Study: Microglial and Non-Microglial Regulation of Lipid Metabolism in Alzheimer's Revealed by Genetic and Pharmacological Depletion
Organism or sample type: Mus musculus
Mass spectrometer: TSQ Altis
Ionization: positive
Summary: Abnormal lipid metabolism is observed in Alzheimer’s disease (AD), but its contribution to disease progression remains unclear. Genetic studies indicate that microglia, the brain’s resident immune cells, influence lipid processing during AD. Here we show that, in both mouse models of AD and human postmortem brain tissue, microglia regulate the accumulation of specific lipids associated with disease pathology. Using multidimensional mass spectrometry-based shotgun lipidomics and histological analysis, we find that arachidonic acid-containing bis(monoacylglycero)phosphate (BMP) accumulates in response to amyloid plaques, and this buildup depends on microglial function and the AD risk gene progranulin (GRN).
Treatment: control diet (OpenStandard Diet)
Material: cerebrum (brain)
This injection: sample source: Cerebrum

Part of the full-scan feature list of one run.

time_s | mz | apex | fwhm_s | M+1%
2 | 802.3 | 5.3e4 | 6 | -
4 | 503.9 | 1.5e5 | 3 | -
4 | 564.8 | 5.6e4 | 7 | -
4 | 704.0 | 4.7e4 | 7 | -
5 | 729.0 | 5.6e4 | 6 | -
5 | 846.7 | 3.5e4 | 3 | -
5 | 746.2 | 3.2e4 | 10 | -
5 | 692.0 | 1.8e4 | 7 | -
6 | 517.4 | 5.2e5 | 4 | -
6 | 822.0 | 3.2e4 | 11 | -
7 | 510.9 | 1.5e5 | 7 | -
7 | 554.1 | 1.3e5 | 4 | -
7 | 604.1 | 4.7e4 | 6 | -
7 | 580.9 | 4.3e4 | 7 | -
7 | 598.2 | 3.5e4 | 7 | -
7 | 622.5 | 2.9e4 | 7 | -
8 | 585.7 | 1.5e5 | 7 | -
8 | 700.8 | 2.9e4 | 9 | -
8 | 659.7 | 2.2e4 | 8 | -
9 | 550.0 | 5.5e4 | 10 | -
9 | 565.6 | 4.4e4 | 10 | -
9 | 671.1 | 3.8e4 | 7 | -
9 | 672.6 | 2.6e4 | 8 | -
9 | 660.2 | 2.3e4 | 6 | -
10 | 702.1 | 4.4e4 | 7 | -
10 | 684.6 | 3.0e4 | 7 | -
10 | 714.4 | 2.7e4 | 9 | -
11 | 544.6 | 7.0e4 | 7 | -
11 | 722.2 | 3.5e4 | 7 | -
11 | 767.8 | 2.5e4 | 8 | -
12 | 672.2 | 3.0e4 | 7 | -
13 | 743.0 | 2.5e4 | 7 | -
13 | 777.1 | 2.3e4 | 4 | -
13 | 577.0 | 1.8e5 | 13 | -
13 | 501.9 | 6.6e4 | 7 | -
13 | 564.4 | 4.5e4 | 4 | -
13 | 617.6 | 4.2e4 | 7 | -
13 | 666.9 | 3.4e4 | 3 | -
14 | 492.2 | 2.6e5 | 5 | -
14 | 820.2 | 1.8e4 | 4 | -
16 | 508.4 | 1.2e5 | 5 | -
17 | 770.6 | 3.1e4 | 4 | -
